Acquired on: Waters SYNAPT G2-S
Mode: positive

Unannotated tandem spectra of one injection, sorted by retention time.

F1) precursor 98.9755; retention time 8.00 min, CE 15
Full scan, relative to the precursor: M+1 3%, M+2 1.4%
53.8184  100

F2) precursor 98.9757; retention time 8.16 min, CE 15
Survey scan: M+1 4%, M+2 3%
61.9650  23; 63.0372  32; 66.8952  50; 74.9037  48; 75.0944  100; 78.0100  22; 90.0729  39; 92.8713  37

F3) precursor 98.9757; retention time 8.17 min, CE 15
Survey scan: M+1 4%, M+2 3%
51.2589  34; 57.4966  20; 60.6161  55; 61.7176  100; 70.9118  36; 77.0508  19

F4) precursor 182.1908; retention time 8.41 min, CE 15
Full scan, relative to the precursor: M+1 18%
57.9147  48; 68.0967  63; 80.0622  83; 83.0883  100; 98.9756  46; 103.1376  34; 104.8851  34; 111.0059  54; 121.1527  37; 122.0398  54; 129.0260  51; 167.0841  41; 167.1169  73; 182.1937  80

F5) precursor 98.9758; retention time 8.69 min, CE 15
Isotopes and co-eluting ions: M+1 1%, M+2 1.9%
50.5926  33; 67.2482  56; 73.8594  36; 75.6516  44; 82.2168  38; 92.1307  82; 95.8033  100; 97.2975  75

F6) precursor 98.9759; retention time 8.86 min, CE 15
51.0020  17; 53.0240  11; 53.0341  16; 54.8932  10; 54.9298  52; 55.0835  9; 59.9837  30; 61.0310  5; 62.0580  42; 62.9774  12; 63.9366  5; 64.0835  24; 67.0673  6; 68.0265  9; 71.0515  28; 74.9244  7; 74.9690  7; 78.9366  23; 80.9454  6; 85.0358  14; 88.0274  24; 88.9984  31; 89.8996  20; 90.0724  9; 93.9393  54; 95.0023  100; 95.0236  6; 97.0532  22

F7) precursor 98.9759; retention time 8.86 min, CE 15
58.7136  72; 66.3881  73; 70.4693  20; 76.7508  62; 83.0695  100; 88.8686  45; 96.0832  20

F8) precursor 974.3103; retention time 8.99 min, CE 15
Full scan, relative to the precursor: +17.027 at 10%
55.9964  28; 72.1030  47; 144.9469  29; 149.0384  37; 151.1729  42; 188.9670  32; 225.0429  40; 239.9096  32; 291.0706  29; 380.4664  61; 617.5587  38; 644.7776  28; 649.5629  27; 654.5434  27; 696.9168  27; 844.1332  45; 871.8249  36; 878.2053  39; 884.0746  38; 889.7664  32; 898.2504  38; 909.5031  29; 918.4727  50; 932.5902  27; 941.3682  28; 962.3998  45; 962.4282  36; 971.8671  100

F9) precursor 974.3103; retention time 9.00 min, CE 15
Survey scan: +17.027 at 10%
278.1826  61; 296.6873  91; 313.9479  39; 316.0627  100; 343.0985  48; 359.9954  40; 390.3333  68; 391.2896  43; 410.3913  58; 463.7629  43; 506.8536  37; 507.9115  65; 511.3213  40; 529.0800  78; 529.7468  37; 553.4723  59; 583.0803  50; 777.4614  39; 800.3702  52; 820.9897  35; 836.0541  42; 859.6774  58; 877.5108  61; 880.4961  55; 906.4241  39; 936.9890  46; 965.4748  40; 972.6902  94

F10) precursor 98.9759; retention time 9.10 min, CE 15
50.4322  49; 57.6782  28; 58.0064  36; 60.2940  36; 63.5091  72; 71.3911  34; 73.4108  36; 85.3891  100; 89.2839  28; 92.4295  75

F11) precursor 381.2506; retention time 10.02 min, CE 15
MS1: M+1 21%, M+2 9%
136.0647  100; 144.9262  36; 185.1319  65; 190.0533  51; 240.2367  83; 241.2403  100; 261.1085  48; 278.2144  54; 324.2549  81; 339.2099  95

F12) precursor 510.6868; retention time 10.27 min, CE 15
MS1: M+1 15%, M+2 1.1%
80.9211  34; 82.9488  23; 92.9716  25; 96.0464  30; 136.0605  46; 199.2397  41; 206.9500  24; 248.8389  30; 256.2471  25; 259.0050  28; 261.1258  100; 278.8103  28; 295.9499  40; 328.0189  27; 335.2476  53; 337.2016  28; 373.2394  25; 378.0115  22; 378.4043  76; 398.0500  29; 411.7614  28; 415.2666  22; 440.1695  25; 451.7311  30; 459.9576  84; 461.4908  35; 471.7509  23; 487.0015  26

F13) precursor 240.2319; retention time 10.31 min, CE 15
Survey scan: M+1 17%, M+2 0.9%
67.0539  21; 69.9049  20; 73.9829  11; 83.0860  16; 84.0653  6; 85.8946  5; 88.9413  12; 91.8776  14; 99.0363  20; 103.0454  7; 113.8499  19; 123.1358  10; 125.9225  10; 127.0433  5; 128.0949  8; 142.0847  8; 142.8242  9; 146.0828  6; 146.1184  14; 154.1697  6; 155.1889  15; 194.0952  7; 197.1628  7; 200.2269  10; 206.2351  6; 231.0511  6; 236.0914  6; 240.2347  100

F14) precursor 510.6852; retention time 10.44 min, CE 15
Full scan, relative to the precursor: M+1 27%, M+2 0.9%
79.9703  12; 101.0141  17; 103.0023  12; 111.9883  18; 122.1161  13; 123.0840  28; 124.0167  22; 136.0620  31; 163.9261  12; 166.0878  13; 171.1479  10; 174.9086  15; 261.1286  100; 266.8297  12; 267.8010  29; 297.6859  18; 315.3420  12; 336.1450  12; 337.7707  14; 367.4018  10; 373.6617  24; 408.0522  12; 415.2269  10; 416.1090  23; 470.6916  12; 472.0951  14; 481.7910  12; 497.0375  11

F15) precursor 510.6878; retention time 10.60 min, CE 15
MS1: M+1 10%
75.0648  16; 78.0493  32; 95.0874  39; 136.0617  68; 136.0659  21; 136.9936  18; 173.0441  22; 174.1511  21; 183.0293  19; 186.8010  19; 204.2144  23; 229.1481  18; 230.7855  18; 236.9252  17; 261.1286  100; 265.9371  17; 267.8045  18; 271.0825  18; 286.9295  26; 291.6823  30; 302.0392  17; 302.8575  18; 339.3736  17; 359.9945  29; 383.3743  23; 443.7444  19; 485.2755  21; 496.8930  16

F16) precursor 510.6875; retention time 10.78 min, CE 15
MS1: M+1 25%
75.0119  26; 99.0569  18; 133.0775  17; 134.0436  16; 136.0568  20; 136.0624  100; 154.9197  19; 245.1193  18; 261.1274  80; 262.1260  16; 263.1213  35; 276.1999  22; 279.7779  24; 313.8093  17; 321.1830  19; 344.1265  19; 351.7801  28; 355.1146  16; 372.1523  17; 385.2293  40; 391.4440  17; 412.3069  24; 447.8965  19; 452.2751  29; 454.0199  30; 478.7088  22; 495.1620  17; 506.1451  20

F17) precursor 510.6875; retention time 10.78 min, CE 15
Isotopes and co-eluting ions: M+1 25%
72.0427  40; 74.0067  22; 87.9646  21; 136.0616  100; 137.0702  13; 154.0853  41; 157.0346  16; 203.1230  30; 220.0972  20; 243.1122  16; 244.7208  20; 251.2618  18; 261.1233  79; 261.1295  80; 262.7864  19; 284.0960  14; 294.0184  16; 345.9288  16; 357.1522  15; 376.7825  33; 398.2606  30; 398.7422  23; 428.0396  15; 456.3977  19; 457.1471  19; 474.5369  36; 493.7235  14; 498.9238  15

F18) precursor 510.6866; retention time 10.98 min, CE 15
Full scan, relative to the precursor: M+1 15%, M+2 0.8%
63.9263  23; 84.0117  22; 86.1089  37; 136.0611  53; 136.1049  43; 144.0680  27; 176.1337  24; 203.1926  20; 213.9765  26; 244.9722  20; 261.1262  100; 262.1317  27; 263.1433  25; 267.2971  22; 334.0660  22; 337.3960  20; 358.6974  24; 391.9156  20; 395.6756  30; 398.3511  23; 416.0312  25; 435.2272  20; 453.2097  20; 475.7754  39; 479.0327  27; 479.7418  20; 486.0963  25; 488.2232  24

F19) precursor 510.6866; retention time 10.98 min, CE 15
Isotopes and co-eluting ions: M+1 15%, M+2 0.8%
119.0370  32; 132.0522  16; 133.0522  17; 136.0627  100; 148.0576  10; 223.0882  14; 231.1158  10; 255.9763  18; 261.1245  57; 262.1306  17; 262.1370  11; 263.1363  10; 269.0210  19; 288.2938  11; 312.0478  23; 342.3591  15; 349.0540  22; 364.4437  12; 386.8148  11; 418.9585  10; 428.0370  13; 450.2090  10; 452.8237  24; 454.8957  14; 462.1709  23; 489.1803  13; 495.4002  13; 503.9363  15

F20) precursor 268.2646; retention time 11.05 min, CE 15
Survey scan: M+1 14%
59.0782  30; 61.8951  66; 64.0782  43; 67.9875  31; 68.9589  69; 87.0987  29; 102.0561  34; 110.1044  28; 112.0747  34; 124.0519  35; 124.9484  34; 134.9419  40; 134.9716  30; 149.1190  34; 156.8579  30; 166.8176  44; 177.8857  40; 184.0979  43; 192.8003  40; 209.8225  69; 216.8225  30; 226.2647  40; 232.8589  50; 238.2312  100; 252.2475  57; 259.7147  36; 263.7152  38; 268.2620  28

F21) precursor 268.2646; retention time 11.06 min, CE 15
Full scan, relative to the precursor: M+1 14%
83.9751  10; 113.0037  14; 141.0704  28; 145.0685  11; 210.1856  19; 210.8813  17; 227.0836  9; 253.1045  10; 259.0892  54; 268.2631  100

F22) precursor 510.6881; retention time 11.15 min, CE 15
50.9892  33; 51.9263  53; 57.9208  32; 103.8971  48; 104.0008  32; 117.9872  37; 136.0607  65; 136.0663  100; 143.0438  32; 144.8412  41; 147.9654  43; 169.1668  52; 176.9911  39; 261.1321  51; 280.1317  34; 291.2083  47; 291.2224  39; 309.0696  45; 324.2398  39; 325.7188  34; 367.0134  55; 383.3092  58; 408.0651  35; 408.3356  41; 413.2318  58; 484.5071  34; 485.6650  48; 488.2317  50

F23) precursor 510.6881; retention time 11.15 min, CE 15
72.0446  20; 95.0510  33; 95.0875  9; 99.0538  17; 113.0618  22; 114.0891  13; 120.0909  11; 124.0780  16; 136.0611  100; 137.0666  9; 157.0456  9; 183.1748  16; 243.1160  11; 254.0864  11; 261.1217  36; 261.1303  79; 262.1246  25; 330.0564  9; 352.7486  14; 365.1834  18; 384.8731  19; 428.0403  55; 447.4791  18; 448.2892  15; 480.9380  11; 494.2018  12; 508.0060  27; 508.9995  10

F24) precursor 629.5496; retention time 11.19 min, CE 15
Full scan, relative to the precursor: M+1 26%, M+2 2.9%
55.9351  8; 82.0655  10; 93.0611  8; 105.0674  13; 128.8665  11; 129.9996  10; 147.0430  9; 148.0440  9; 196.9337  9; 218.0054  10; 240.7719  11; 250.0818  9; 260.3076  16; 323.7222  9; 350.2519  11; 355.1424  10; 365.8742  13; 406.8408  9; 409.3180  9; 426.8369  9; 487.5219  9; 499.6953  11; 530.6557  9; 530.6655  12; 535.1819  12; 572.5764  10; 607.7100  9; 629.5489  100

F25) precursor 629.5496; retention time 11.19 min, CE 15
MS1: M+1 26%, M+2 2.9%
67.0548  9; 105.0688  13; 163.1542  12; 227.0223  7; 264.2654  10; 267.9513  8; 269.8904  7; 300.2230  11; 310.8504  7; 359.2206  8; 369.1342  10; 418.2010  8; 419.7511  6; 457.7459  11; 457.8083  7; 473.1999  7; 475.8003  14; 496.5978  12; 504.8741  8; 533.1048  7; 540.3326  6; 549.0272  5; 559.5507  9; 562.5564  9; 599.6545  9; 612.3901  7; 624.8828  9; 629.5485  100

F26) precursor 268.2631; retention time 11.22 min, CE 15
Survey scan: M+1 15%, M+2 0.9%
52.0534  57; 76.9183  54; 80.1001  83; 82.0120  78; 84.9896  45; 88.8682  59; 93.0905  42; 97.0512  43; 104.9490  59; 105.0303  84; 107.1003  74; 125.8362  48; 141.0419  88; 152.0302  99; 164.0320  51; 177.7982  68; 180.8861  100; 182.1559  51; 199.9191  61; 210.9448  42; 225.0557  62; 237.9979  88; 239.1271  42; 240.2318  59; 247.1924  59; 250.0991  58; 259.9262  49; 263.8688  51

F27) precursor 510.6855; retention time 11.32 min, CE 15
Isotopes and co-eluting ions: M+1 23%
62.0276  25; 109.1017  25; 136.0611  100; 143.1574  17; 152.9170  26; 159.0599  17; 173.8703  18; 218.8016  23; 261.1222  88; 261.1302  69; 279.2672  49; 314.9562  19; 315.7718  28; 324.2931  21; 357.3877  19; 371.0735  18; 384.0995  25; 388.4058  17; 407.3734  23; 425.2271  22; 428.0346  28; 429.0409  25; 429.7548  19; 436.4212  19; 451.7276  22; 479.4197  31; 484.7926  18; 508.8916  20

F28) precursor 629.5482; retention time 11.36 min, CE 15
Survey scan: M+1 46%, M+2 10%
55.9605  18; 72.9779  14; 129.8997  17; 150.8898  19; 191.8924  35; 217.8641  15; 220.2428  14; 243.2115  17; 300.3238  16; 311.9381  20; 315.6884  17; 318.8924  15; 331.7601  21; 348.7492  19; 363.0328  25; 392.9991  15; 394.8284  16; 396.9635  15; 399.0607  14; 443.9472  16; 453.0578  17; 459.9177  15; 470.5222  15; 520.4526  27; 536.5912  19; 558.8509  19; 579.2263  16; 629.5463  100

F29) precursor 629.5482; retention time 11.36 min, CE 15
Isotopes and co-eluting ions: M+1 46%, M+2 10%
54.0277  14; 104.9440  8; 107.0906  8; 131.0852  8; 163.1165  13; 186.0326  18; 205.1956  9; 220.1138  20; 282.2399  14; 285.9494  8; 287.7771  11; 321.0753  11; 323.1640  12; 341.3087  19; 347.3708  8; 400.1935  10; 422.1349  9; 445.0759  15; 463.2852  9; 483.3853  9; 504.3974  9; 541.6385  11; 581.4645  9; 583.4445  11; 609.8723  10; 618.5641  8; 620.8749  19; 629.5519  100

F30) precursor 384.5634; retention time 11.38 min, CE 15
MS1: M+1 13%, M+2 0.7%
67.0279  70; 83.9451  80; 84.9172  62; 91.9468  54; 107.0870  56; 112.1388  81; 127.8887  76; 132.8532  52; 138.1712  56; 173.0278  52; 189.9742  66; 196.9979  67; 225.9117  92; 246.7453  59; 281.1394  56; 289.2480  100; 290.8051  94; 312.8690  88; 313.7419  69; 320.6916  71; 343.2266  55; 343.3177  91; 349.7747  74; 354.4395  60; 356.1452  56; 361.7470  54; 367.7081  71; 382.0231  61

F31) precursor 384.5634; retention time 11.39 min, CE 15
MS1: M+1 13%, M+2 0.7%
136.0639  66; 138.0454  33; 168.1383  57; 173.1518  30; 196.8683  31; 201.0100  61; 215.1435  29; 225.8223  26; 227.1816  23; 231.8960  34; 251.2528  79; 253.2486  49; 256.8758  100; 261.1229  43; 265.1782  44; 293.0483  49; 303.1488  56; 310.1495  50; 328.1318  50; 328.6748  93; 337.2887  34; 338.7445  64; 342.7817  50; 355.2204  24; 369.2686  53; 381.2528  33; 382.3563  43; 382.7878  31

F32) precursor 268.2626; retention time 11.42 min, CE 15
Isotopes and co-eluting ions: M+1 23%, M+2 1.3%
94.9814  37; 152.0562  31; 187.1062  28; 192.0924  38; 193.1461  28; 193.1966  28; 211.1893  25; 268.2598  100; 268.2657  45

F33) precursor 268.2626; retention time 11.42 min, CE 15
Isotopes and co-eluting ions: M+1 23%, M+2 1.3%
134.0955  77; 142.0743  100; 172.1107  100; 183.1745  85

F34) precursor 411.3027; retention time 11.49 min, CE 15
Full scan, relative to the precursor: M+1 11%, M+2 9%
67.0530  18; 74.0168  19; 99.0540  100; 123.1195  24; 146.0589  19; 185.0927  23; 233.0083  14; 239.7782  19; 250.0161  23; 251.2022  16; 261.0169  40; 272.1859  41; 275.1653  14; 284.8220  14; 287.0112  32; 294.1868  39; 296.8393  24; 296.9109  22; 310.2725  15; 313.2553  22; 327.8708  18; 350.2818  13; 371.1693  25; 406.8806  14

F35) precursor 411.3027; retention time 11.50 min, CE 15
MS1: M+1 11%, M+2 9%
159.0545  64; 159.0594  47; 183.1138  45; 225.2074  45; 226.2265  59; 228.0691  33; 242.1661  59; 262.1002  35; 301.1414  51; 308.1946  65; 309.0834  41; 322.0943  76; 331.1107  37; 331.2905  49; 352.3167  57; 354.2401  39; 356.1492  35; 368.0854  27; 372.7610  75; 376.2631  37; 378.8101  35; 396.1384  100; 411.3085  49

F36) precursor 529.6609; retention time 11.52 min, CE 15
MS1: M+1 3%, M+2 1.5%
73.9322  55; 114.9140  26; 125.8564  21; 125.9139  30; 136.0637  100; 138.0997  33; 201.1113  22; 221.9912  31; 234.9714  24; 245.1887  26; 263.2426  35; 268.1598  21; 279.7635  29; 289.3449  21; 290.0888  20; 313.8633  21; 330.0552  23; 367.9329  24; 379.2257  21; 431.8005  42; 446.8256  20; 449.1756  23; 466.1332  29; 472.8690  22; 477.7464  20; 484.4142  21; 492.5803  24; 502.8319  26

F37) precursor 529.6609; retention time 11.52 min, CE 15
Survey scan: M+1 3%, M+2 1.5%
72.0445  16; 118.9201  26; 136.0638  100; 136.1703  17; 198.8828  18; 216.9869  13; 229.1649  16; 261.1292  41; 264.2337  19; 285.1259  19; 289.8692  18; 304.3032  33; 314.1452  15; 318.9684  19; 330.0599  20; 334.1190  15; 352.7506  14; 356.7846  21; 361.2781  18; 397.0513  33; 407.9715  26; 431.9384  13; 442.3287  18; 477.0245  19; 516.4951  17; 521.7960  14; 523.0762  16; 524.7822  20

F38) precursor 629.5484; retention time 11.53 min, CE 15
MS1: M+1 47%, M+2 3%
67.0548  8; 103.0282  8; 121.1004  7; 133.9932  6; 207.9620  7; 219.0846  7; 258.8717  6; 289.2556  8; 301.7548  6; 303.1900  8; 307.0128  8; 316.0159  12; 345.2864  10; 351.1212  18; 366.1776  11; 468.2987  7; 470.9437  9; 498.8962  6; 503.0818  8; 515.8745  9; 516.7192  10; 523.3262  8; 529.2515  9; 542.0638  7; 550.1815  7; 560.5491  8; 593.8508  10; 629.5542  100

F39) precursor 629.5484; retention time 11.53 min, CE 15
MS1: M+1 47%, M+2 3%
81.0697  7; 121.1029  10; 134.0336  12; 134.1057  8; 145.1034  7; 151.1369  10; 199.2454  9; 205.1945  7; 219.1525  6; 241.0285  6; 341.3022  7; 372.2407  7; 394.7474  11; 423.3033  7; 463.3860  10; 511.8800  6; 533.6614  8; 541.9350  9; 549.3698  7; 563.1185  7; 564.8558  10; 565.2824  8; 567.0306  7; 585.7899  12; 594.2444  10; 607.8419  9; 610.1210  11; 629.5496  100

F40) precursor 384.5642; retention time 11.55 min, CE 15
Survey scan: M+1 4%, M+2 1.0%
68.0637  34; 87.8877  45; 113.0375  38; 117.1517  38; 123.1131  33; 127.9309  38; 128.9201  100; 136.0616  98; 149.1577  38; 158.8265  32; 159.8462  38; 223.1626  49; 256.3243  63; 261.1249  87; 272.0931  35; 280.8427  70; 283.2834  50; 287.8078  33; 288.3207  37; 308.0017  58; 316.2498  38; 321.7821  39; 332.8317  50; 334.8462  55; 357.7196  34; 370.3867  40; 374.6938  36; 380.6742  57

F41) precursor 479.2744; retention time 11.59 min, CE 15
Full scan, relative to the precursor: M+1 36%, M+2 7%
53.0156  10; 77.0627  9; 83.9732  8; 112.0567  9; 168.0611  7; 177.1408  8; 218.0248  8; 218.9327  9; 228.1998  7; 261.7180  9; 284.3452  9; 335.2084  9; 335.2794  9; 341.2677  100; 342.2641  11; 343.2735  11; 347.9905  7; 348.8536  12; 351.3932  7; 360.3813  8; 398.7896  8; 400.7785  8; 401.3766  10; 418.1299  7; 439.9425  15; 465.6754  8; 466.9032  7; 468.8288  9

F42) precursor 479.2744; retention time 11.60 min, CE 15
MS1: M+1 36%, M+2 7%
122.0979  8; 138.8169  6; 141.9587  5; 148.8602  3; 149.1088  7; 187.1314  4; 212.0866  4; 212.7724  5; 286.1786  6; 287.1457  3; 295.3047  4; 297.9285  20; 324.9876  3; 327.6802  4; 330.1635  4; 341.2667  100; 342.2678  19; 342.2787  7; 345.7833  4; 354.3492  5; 362.4371  9; 379.1460  7; 410.4556  3; 427.7161  12; 441.3011  7; 450.3835  4; 453.1707  6; 477.4674  6

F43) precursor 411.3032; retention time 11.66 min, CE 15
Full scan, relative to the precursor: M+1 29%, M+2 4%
81.0691  53; 136.0631  29; 253.8464  63; 273.2586  51; 279.1485  58; 294.2068  54; 296.2972  25; 296.7545  24; 306.2734  100; 312.0495  32; 317.2779  44; 347.1655  66; 359.0344  41; 359.7362  24; 381.2783  44; 392.2225  51; 393.1363  54; 397.1969  32

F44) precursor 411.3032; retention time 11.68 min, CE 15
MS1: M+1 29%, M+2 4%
89.0486  28; 107.1442  51; 123.0544  36; 134.9936  38; 137.0742  27; 157.0395  20; 157.0860  59; 159.0593  38; 194.8876  43; 196.8672  20; 198.1528  38; 203.0681  22; 203.1115  24; 241.0901  20; 280.1651  26; 287.9538  26; 301.2232  53; 304.1931  39; 311.2898  53; 313.2554  30; 352.2130  39; 354.1393  27; 373.1622  68; 377.7697  100; 395.1754  39

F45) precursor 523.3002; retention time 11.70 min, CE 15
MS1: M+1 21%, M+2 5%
59.0251  3; 108.8662  7; 110.9002  5; 120.1127  4; 137.0423  3; 144.8362  3; 145.9416  3; 162.9353  4; 200.9310  4; 256.2822  3; 293.8146  3; 314.6839  3; 322.1082  5; 329.1858  3; 331.1792  4; 340.8135  3; 351.2623  3; 363.0738  3; 369.7484  3; 385.2917  100; 386.2952  31; 387.2977  11; 392.9184  4; 414.3927  4; 429.2732  3; 488.6745  5; 502.1889  5; 517.8276  3

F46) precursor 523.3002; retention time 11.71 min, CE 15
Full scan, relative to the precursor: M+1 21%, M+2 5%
136.0616  3; 277.1929  3; 385.2917  100; 386.2950  17; 443.8167  4; 474.8272  3; 505.3210  2; 523.3005  6

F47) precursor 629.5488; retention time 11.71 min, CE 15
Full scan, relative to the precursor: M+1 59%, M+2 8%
109.1002  7; 161.1317  6; 187.1487  6; 215.1266  10; 265.2669  6; 267.8261  6; 285.2808  11; 341.2998  6; 341.3073  18; 343.3141  11; 345.2807  11; 351.6574  6; 395.3234  6; 401.2678  8; 445.1953  7; 450.4664  18; 474.5793  8; 494.2758  6; 513.0818  6; 527.3186  8; 534.3328  7; 535.3521  6; 536.6491  6; 550.9451  6; 597.8867  8; 610.5903  11; 629.5443  100; 629.5562  93

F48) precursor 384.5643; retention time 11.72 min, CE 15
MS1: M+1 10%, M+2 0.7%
67.8855  45; 71.9073  64; 100.8782  31; 106.9855  31; 109.9147  44; 125.9152  31; 126.1653  31; 129.0842  34; 129.0886  38; 131.0843  32; 136.0619  100; 137.9616  45; 145.9110  76; 149.0927  35; 163.0815  47; 164.9950  70; 166.0563  35; 179.9036  32; 216.1322  37; 231.2856  35; 269.3015  47; 270.1422  34; 291.1804  50; 316.1686  31; 331.6606  34; 344.2033  64; 350.7520  40; 362.0565  34

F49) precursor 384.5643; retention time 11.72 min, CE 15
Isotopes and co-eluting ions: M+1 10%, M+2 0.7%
83.0512  12; 111.0536  6; 121.1035  12; 121.8697  11; 128.0628  9; 136.0625  100; 137.0674  16; 142.0830  6; 158.8468  12; 178.9005  5; 204.1002  7; 225.1165  7; 226.0985  13; 231.1143  6; 246.7918  8; 251.1199  6; 259.0291  11; 283.1735  6; 284.2575  17; 312.0497  18; 313.7613  7; 321.2193  25; 342.1425  5; 350.2306  13; 351.8162  5; 352.1101  8; 360.7246  17; 369.0889  5

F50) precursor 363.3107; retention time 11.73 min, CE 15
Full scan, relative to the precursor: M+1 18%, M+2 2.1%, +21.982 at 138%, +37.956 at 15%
57.0617  39; 57.0663  37; 59.0832  39; 67.0047  45; 76.9513  44; 79.0002  52; 79.0116  74; 95.8884  38; 100.1345  47; 125.9226  91; 136.0986  40; 147.8699  72; 153.1556  91; 161.1357  44; 181.9177  46; 218.9261  39; 222.8662  100; 225.1104  43; 245.0903  74; 245.9253  79; 280.9561  49; 282.6928  64; 288.7986  65; 293.2526  73; 313.1164  46; 329.2884  38; 350.3681  43; 360.2938  39

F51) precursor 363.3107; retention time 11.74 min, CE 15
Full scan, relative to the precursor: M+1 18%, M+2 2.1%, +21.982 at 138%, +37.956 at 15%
68.9780  49; 89.9969  69; 94.0632  80; 95.0598  42; 103.9171  35; 119.9001  40; 123.8377  38; 127.9263  44; 138.9571  64; 145.1022  100; 158.0129  47; 178.8491  78; 212.1207  36; 218.8064  51; 248.0467  51; 253.1985  58; 261.7527  49; 277.1245  31; 293.2409  40; 304.1673  53; 306.1938  53; 314.2387  58; 315.0732  78; 323.0793  67; 329.2329  49
